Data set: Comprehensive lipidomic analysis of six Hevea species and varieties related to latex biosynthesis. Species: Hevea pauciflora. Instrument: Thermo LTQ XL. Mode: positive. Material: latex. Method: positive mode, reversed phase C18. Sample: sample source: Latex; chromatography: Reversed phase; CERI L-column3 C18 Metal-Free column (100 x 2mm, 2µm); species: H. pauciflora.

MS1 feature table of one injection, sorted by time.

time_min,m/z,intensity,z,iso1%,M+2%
7.52,225.0,1.8e3,-,-,-
7.53,221.1,4.2e3,-,-,-
7.53,1106.7,3.6e3,-,-,-
7.56,503.1,6.9e3,-,-,-
7.58,355.1,6.3e3,-,-,-
7.59,219.2,2.4e3,-,-,-
7.61,341.1,3.2e3,-,-,-
7.63,299.1,5.1e3,-,-,-
7.64,790.4,2.4e3,-,-,-
7.65,341.1,3.5e3,-,-,-
7.67,223.1,3.3e3,-,-,-
7.71,504.1,2.6e3,-,-,-
7.74,487.3,2.6e3,-,-,-
7.75,532.3,3.0e3,-,-,-
7.77,583.2,4.1e3,-,-,-
7.81,281.1,1.9e3,-,-,-
7.82,790.4,3.9e3,-,-,-
7.84,341.1,4.2e3,-,-,-
7.85,503.1,7.4e3,-,-,-
7.87,595.2,4.8e3,-,-,-
7.92,223.1,2.5e3,-,-,-
7.94,219.2,1.9e3,-,-,-
8.00,1146.6,3.2e3,-,-,-
8.05,519.2,2.5e3,-,-,-
8.05,1303.3,2.2e3,-,-,-
8.06,341.1,4.7e3,-,-,-
8.07,532.4,3.5e3,-,-,-
8.07,225.1,2.4e3,-,-,-
8.08,745.3,2.6e3,-,-,-
8.10,503.1,6.9e3,-,-,-
8.16,595.2,6.3e3,-,-,-
8.18,281.1,3.0e3,-,-,-
8.28,341.1,4.9e3,-,-,-
8.29,1146.6,2.7e3,-,-,-
8.32,219.2,2.3e3,-,-,-
8.35,532.3,3.9e3,-,-,-
8.36,281.0,4.7e3,-,-,-
8.36,429.1,4.4e3,-,-,-
8.36,359.0,4.4e3,-,-,-
8.36,519.1,3.8e3,-,-,-
8.36,746.5,1.7e3,-,-,-
8.39,791.4,3.2e3,-,-,-
8.43,281.1,4.1e3,-,-,-
8.43,745.3,2.4e3,-,-,-
8.45,239.0,1.9e3,-,-,-
8.46,341.1,4.1e3,-,-,-
8.50,225.0,2.3e3,-,-,-
8.52,533.4,2.1e3,-,-,-
8.55,299.1,4.3e3,-,-,-
8.55,341.1,3.9e3,-,-,-
8.55,639.2,2.2e3,-,-,-
8.56,497.2,2.6e3,-,-,-
8.59,203.2,1.9e3,-,-,-
8.62,547.3,2.8e3,-,-,-
8.63,503.1,5.5e3,-,-,-
8.63,341.1,4.6e3,-,-,-
8.65,429.1,4.4e3,-,-,-
8.68,221.1,2.4e3,-,-,-
8.72,341.1,3.2e3,-,-,-
8.72,225.1,1.9e3,-,-,-
8.76,528.4,3.1e3,-,-,-
8.78,503.1,6.7e3,-,-,-
8.79,223.1,4.3e3,-,-,-
8.80,583.2,4.0e3,-,-,-
8.80,209.1,2.3e3,-,-,-
8.82,732.6,3.7e3,-,-,-
8.83,639.2,3.6e3,-,-,-
8.85,219.2,2.5e3,-,-,-
8.86,415.0,3.9e3,-,-,-
8.86,767.3,2.9e3,-,-,-
8.86,221.1,2.8e3,-,-,-
8.87,1163.6,2.0e3,-,-,-
8.89,519.2,3.0e3,-,-,-
8.90,299.1,5.4e3,-,-,-
8.91,331.2,2.6e3,-,-,-
8.91,401.1,2.2e3,-,-,-
8.92,1031.5,2.2e3,-,-,-
8.95,767.3,3.7e3,-,-,-
8.96,503.1,5.9e3,-,-,-
8.96,341.1,4.8e3,-,-,-
8.96,791.4,4.0e3,-,-,-
8.96,745.3,4.0e3,-,-,-
9.01,762.3,4.9e3,-,-,-
9.03,621.1,3.4e3,-,-,-
9.09,597.3,2.7e3,-,-,-
9.09,209.1,2.2e3,-,-,-
9.15,557.3,5.7e3,-,-,-
9.20,492.3,7.3e3,-,-,-
9.20,571.4,6.0e3,-,-,-
9.20,258.1,5.2e3,-,-,-
9.20,550.4,3.5e3,-,-,-
9.20,613.4,3.2e3,-,-,-
9.20,599.4,2.5e3,-,-,-
9.25,223.1,3.9e3,-,-,-
9.25,431.2,2.7e3,-,-,-
9.26,596.2,3.9e3,-,-,-
9.30,331.2,2.7e3,-,-,-
9.40,1031.5,3.7e3,1,56,-
9.40,219.2,2.3e3,-,-,-
9.43,429.1,4.4e3,-,-,-
9.43,1163.6,2.1e3,-,-,-
9.44,791.4,4.2e3,-,-,-
9.44,746.4,2.2e3,-,-,-
9.48,415.1,1.9e3,-,-,-
9.50,488.3,2.7e3,-,-,-
9.55,401.1,2.2e3,-,-,-
9.55,519.2,2.2e3,-,-,-
9.57,281.1,4.6e3,-,-,-
9.57,283.3,2.4e3,-,-,-
9.65,640.2,2.4e3,-,-,-
9.68,595.2,7.6e3,-,-,-
9.68,519.2,2.7e3,-,-,-
9.68,767.3,2.4e3,-,-,-
9.72,341.1,4.7e3,-,-,-
9.73,639.2,5.6e3,-,-,-
9.73,431.2,3.6e3,-,-,-
9.73,746.6,3.1e3,-,-,-
9.73,281.1,3.0e3,-,-,-
9.73,209.1,2.2e3,-,-,-
9.77,503.1,6.6e3,-,-,-
9.79,1146.6,3.1e3,-,-,-
9.81,283.3,3.8e3,-,-,-
9.84,300.3,4.0e3,-,-,-
9.84,621.2,3.0e3,-,-,-
9.89,401.1,2.8e3,-,-,-
9.97,223.1,5.1e3,-,-,-
9.97,225.0,2.1e3,-,-,-
10.01,341.1,4.9e3,-,-,-
10.01,311.3,4.6e3,-,-,-
10.01,767.3,2.6e3,-,-,-
10.04,1039.5,6.3e3,-,-,-
10.04,529.4,3.0e3,-,-,-
10.05,993.4,4.9e3,-,-,-
10.05,281.1,2.7e3,-,-,-
10.06,519.1,2.6e3,-,-,-
10.08,231.1,1.9e3,-,-,-
10.09,1015.4,3.9e3,-,-,-
10.09,1106.7,3.8e3,-,-,-
10.11,503.1,5.9e3,-,-,-
10.12,532.4,7.0e3,-,-,-
10.12,1296.6,3.7e3,-,-,-
10.12,331.2,3.1e3,-,-,-
10.12,209.0,1.7e3,-,-,-
10.18,415.1,2.3e3,-,-,-
10.21,594.6,2.7e3,-,-,-
10.28,355.1,7.3e3,-,-,-
10.28,639.2,4.3e3,-,-,-
10.35,411.2,5.0e3,-,-,-
10.35,504.1,2.0e3,-,-,-
10.42,341.1,4.0e3,-,-,-
10.42,225.0,2.6e3,-,-,-
10.48,519.2,3.6e3,-,-,-
10.62,503.1,5.9e3,-,-,-
10.69,596.2,3.0e3,-,-,-
10.69,1146.6,2.9e3,-,-,-
10.69,579.2,2.1e3,-,-,-
10.72,716.6,3.5e3,-,-,-
10.73,223.1,5.2e3,-,-,-
10.77,349.2,2.2e3,-,-,-
10.79,299.1,7.2e3,-,-,-
10.79,503.1,5.3e3,-,-,-
10.79,574.6,2.7e3,-,-,-
10.83,1286.6,4.7e3,1,101,-
10.84,341.1,5.7e3,-,-,-
10.89,519.2,2.9e3,-,-,-
10.93,341.1,4.3e3,-,-,-
10.93,1038.5,2.6e3,-,-,-
11.00,256.3,3.8e3,-,-,-
11.00,579.2,2.9e3,-,-,-
11.01,519.1,2.1e3,-,-,-
11.05,745.3,3.5e3,-,-,-
11.05,504.1,2.3e3,-,-,-
11.07,702.5,6.5e3,-,-,-
11.08,203.2,2.7e3,-,-,-
11.10,209.7,1.4e3,-,-,-
11.11,359.0,5.5e3,-,-,-
11.12,675.4,3.3e3,-,-,-
11.14,341.1,5.2e3,-,-,-
11.14,281.1,3.4e3,-,-,-
11.18,225.0,3.0e3,-,-,-
11.21,519.2,2.3e3,-,-,-
11.21,637.2,2.2e3,-,-,-
11.26,453.3,7.1e3,1,31,-
11.26,339.3,3.3e3,-,-,-
11.26,1038.5,2.1e3,-,-,-
11.27,431.2,2.0e3,-,-,-
11.28,531.3,4.0e3,-,-,-
11.28,357.1,2.0e3,-,-,-
11.29,503.1,6.0e3,-,-,-
11.29,574.6,3.7e3,-,-,-
11.29,487.3,3.5e3,-,-,-
11.35,297.1,2.7e3,-,-,-
11.36,497.2,5.4e3,-,-,-
11.36,331.2,4.6e3,-,-,-
11.36,249.1,2.6e3,-,-,-
11.38,209.1,2.4e3,-,-,-
11.42,225.0,1.9e3,-,-,-
11.42,1181.1,1.8e3,-,-,-
11.44,223.1,6.3e3,-,-,-
11.44,349.2,2.6e3,-,-,-
11.44,504.1,2.3e3,-,-,-
11.45,1106.7,3.7e3,-,-,-
11.45,281.1,3.0e3,-,-,-
11.45,356.1,2.3e3,-,-,-
11.48,723.6,6.7e3,-,-,-
11.48,341.1,5.3e3,-,-,-
11.48,265.3,3.9e3,-,-,-
11.52,523.3,7.4e3,-,-,-
11.55,724.6,6.1e3,-,-,-
11.59,415.1,5.6e3,-,-,-
11.59,503.1,5.3e3,-,-,-
11.59,687.2,2.4e3,-,-,-
11.63,283.3,3.5e3,-,-,-
11.63,221.1,3.4e3,-,-,-
11.65,341.1,6.4e3,-,-,-
11.65,716.2,4.3e3,-,-,-
11.65,219.2,3.4e3,-,-,-
11.69,519.2,3.0e3,-,-,-
11.69,342.5,1.6e3,-,-,-
11.70,461.4,1.7e3,-,-,-
11.71,214.8,1.4e3,-,-,-
11.72,309.3,7.3e3,-,-,-
11.72,209.1,2.4e3,-,-,-
11.73,359.0,4.5e3,-,-,-
11.73,596.2,2.2e3,-,-,-
11.73,203.2,2.2e3,-,-,-
11.74,621.2,2.1e3,-,-,-
11.78,219.2,2.7e3,-,-,-
11.78,579.2,1.7e3,-,-,-
11.81,429.1,5.6e3,-,-,-
11.81,311.3,4.7e3,-,-,-
11.88,1146.6,2.8e3,-,-,-
11.94,595.2,6.1e3,-,-,-
11.94,791.3,2.8e3,-,-,-
11.96,359.0,5.0e3,-,-,-
11.96,504.1,1.8e3,-,-,-
11.99,992.2,2.3e3,-,-,-
12.03,487.3,3.7e3,-,-,-
12.03,791.3,2.3e3,-,-,-
12.04,714.3,2.1e3,-,-,-
12.05,497.2,4.5e3,-,-,-
12.05,583.2,2.3e3,-,-,-
12.09,401.1,3.6e3,-,-,-
12.09,219.2,2.7e3,-,-,-
12.10,297.1,3.0e3,-,-,-
12.10,487.3,2.7e3,-,-,-
12.11,371.1,6.4e3,-,-,-
12.11,532.3,3.5e3,-,-,-
12.13,281.1,3.4e3,-,-,-
12.13,687.2,3.3e3,-,-,-
12.13,519.2,3.3e3,-,-,-
12.15,762.3,2.6e3,-,-,-
12.16,1129.9,6.3e3,-,-,-
12.17,554.6,3.7e3,-,-,-
12.18,349.2,2.5e3,-,-,-
12.20,1146.6,2.4e3,-,-,-
12.20,203.2,2.0e3,-,-,-
12.24,219.2,2.7e3,-,-,-
12.25,1011.5,5.1e3,-,-,-
12.25,497.2,4.4e3,-,-,-
12.28,359.0,5.1e3,-,-,-
12.31,1260.6,3.5e3,-,-,-
12.31,209.1,2.8e3,-,-,-
12.31,249.1,2.6e3,-,-,-
12.34,368.4,3.1e3,-,-,-
12.34,445.2,3.0e3,-,-,-
12.37,1129.9,5.6e3,-,-,-
12.37,737.2,3.3e3,-,-,-
12.37,1146.6,3.0e3,-,-,-
12.38,519.2,3.3e3,-,-,-
12.39,503.1,5.5e3,-,-,-
12.39,791.2,3.5e3,-,-,-
12.40,485.4,4.2e3,-,-,-
12.40,762.3,3.3e3,-,-,-
12.40,209.1,2.5e3,-,-,-
12.43,341.1,6.8e3,-,-,-
12.43,1011.5,4.7e3,-,-,-
12.43,1106.7,3.3e3,-,-,-
12.44,415.0,6.1e3,-,-,-
12.44,221.1,3.7e3,-,-,-
12.44,401.1,3.2e3,-,-,-
12.45,532.4,4.5e3,-,-,-
12.47,223.1,7.1e3,-,-,-
12.48,580.6,4.4e3,-,-,-
12.50,1135.0,6.9e3,-,-,-
12.51,504.1,2.5e3,-,-,-
12.53,595.2,4.5e3,-,-,-
12.53,687.2,2.5e3,-,-,-
12.56,698.2,6.5e3,-,-,-
12.56,297.1,3.2e3,-,-,-
12.64,299.1,5.8e3,-,-,-
12.64,415.1,3.6e3,-,-,-
12.64,225.1,2.2e3,-,-,-
12.65,231.1,1.8e3,-,-,-
12.66,519.2,2.7e3,-,-,-
12.68,281.1,4.3e3,-,-,-
12.68,373.1,1.6e3,-,-,-
12.76,445.1,3.8e3,-,-,-
12.81,341.1,5.6e3,-,-,-
12.81,534.6,3.7e3,-,-,-
12.81,1259.1,3.4e3,-,-,-
12.81,639.2,3.4e3,-,-,-
12.82,1258.6,5.7e3,-,-,-
12.82,1260.6,2.8e3,-,-,-
12.86,203.1,2.8e3,-,-,-
12.89,519.2,2.8e3,-,-,-
13.07,489.3,4.6e3,-,-,-
13.07,582.6,3.7e3,-,-,-
13.07,445.1,3.6e3,-,-,-
13.10,560.6,3.6e3,-,-,-
13.20,865.2,5.1e3,-,-,-
13.20,745.3,4.4e3,-,-,-
13.20,687.2,4.2e3,-,-,-
13.23,693.5,7.0e3,-,-,-
13.23,716.5,6.2e3,1,47,-
13.25,698.2,4.8e3,-,-,-
13.25,560.6,3.8e3,-,-,-
13.26,744.4,3.6e3,-,-,-
13.29,223.1,7.4e3,-,-,-
13.29,413.3,6.1e3,-,-,-
13.29,497.2,3.7e3,-,-,-
13.29,1303.2,2.0e3,-,-,-
13.30,429.1,5.5e3,-,-,-
13.31,297.1,3.2e3,-,-,-
13.33,519.2,2.7e3,-,-,-
13.35,415.0,6.6e3,-,-,-
13.37,401.1,3.6e3,-,-,-
13.37,281.1,3.5e3,-,-,-
13.38,415.1,4.9e3,-,-,-
13.42,299.1,5.3e3,-,-,-
13.42,790.4,5.0e3,-,-,-
13.42,762.3,4.2e3,-,-,-
13.42,532.4,3.0e3,-,-,-
13.51,231.1,3.3e3,-,-,-
13.53,209.1,7.5e3,-,-,-
13.53,414.3,3.6e3,-,-,-
13.56,823.6,7.2e3,-,-,-
13.57,487.3,2.6e3,-,-,-
13.60,1106.7,3.9e3,-,-,-
13.60,356.1,2.2e3,-,-,-
13.65,209.1,5.8e3,-,-,-
13.65,393.3,4.6e3,-,-,-
13.65,221.1,3.5e3,-,-,-
13.67,430.1,2.9e3,-,-,-
13.69,519.2,3.3e3,-,-,-
13.73,950.6,7.3e3,1,71,-
13.73,359.0,5.2e3,-,-,-
13.73,784.5,3.8e3,-,-,-
13.73,497.2,3.1e3,-,-,-
13.79,297.1,3.8e3,-,-,-
13.85,225.0,3.6e3,-,-,-
13.89,429.1,6.0e3,-,-,-
13.89,299.1,4.9e3,-,-,-
13.89,1020.8,2.5e3,-,-,-
13.89,677.5,2.4e3,-,-,-
13.89,203.1,2.2e3,-,-,-
13.90,341.1,5.7e3,-,-,-
13.90,790.4,3.9e3,-,-,-
13.92,373.1,2.2e3,-,-,-
13.96,519.2,2.8e3,-,-,-
13.97,1258.6,5.4e3,-,-,-
13.99,203.1,3.1e3,-,-,-
13.99,883.3,2.5e3,-,-,-
14.03,401.1,4.9e3,-,-,-
14.03,413.3,3.6e3,-,-,-
14.06,223.1,5.4e3,-,-,-
14.06,639.2,2.6e3,-,-,-
14.06,313.3,2.6e3,-,-,-
14.06,1004.8,2.4e3,-,-,-
14.11,807.2,3.3e3,-,-,-
14.11,1202.8,2.9e3,-,-,-
14.11,1303.2,1.8e3,-,-,-
14.12,519.2,3.7e3,-,-,-
14.12,221.1,3.1e3,-,-,-
14.12,466.5,2.2e3,-,-,-
14.15,745.3,4.3e3,-,-,-
14.16,313.3,2.9e3,-,-,-
14.16,419.3,2.0e3,-,-,-
14.19,341.1,6.9e3,-,-,-
14.19,221.0,2.1e3,-,-,-
14.19,312.3,2.1e3,-,-,-
14.19,1260.6,1.9e3,-,-,-
14.21,223.1,5.5e3,-,-,-
14.21,487.3,3.3e3,-,-,-
14.21,331.2,3.0e3,-,-,-
14.21,717.2,2.7e3,-,-,-
14.22,497.2,4.0e3,-,-,-
14.22,761.5,3.1e3,1,72,-
14.23,231.2,2.5e3,-,-,-
14.25,489.2,1.9e3,-,-,-
14.36,219.2,3.3e3,-,-,-
14.36,221.1,3.1e3,-,-,-
14.43,1027.6,4.9e3,-,-,-
14.43,519.2,4.1e3,-,-,-
14.49,640.5,7.0e3,-,-,-
14.49,532.4,3.4e3,-,-,-
14.49,313.3,3.2e3,-,-,-
14.49,331.2,2.7e3,-,-,-
14.49,1260.6,2.2e3,-,-,-
14.50,203.1,3.3e3,-,-,-
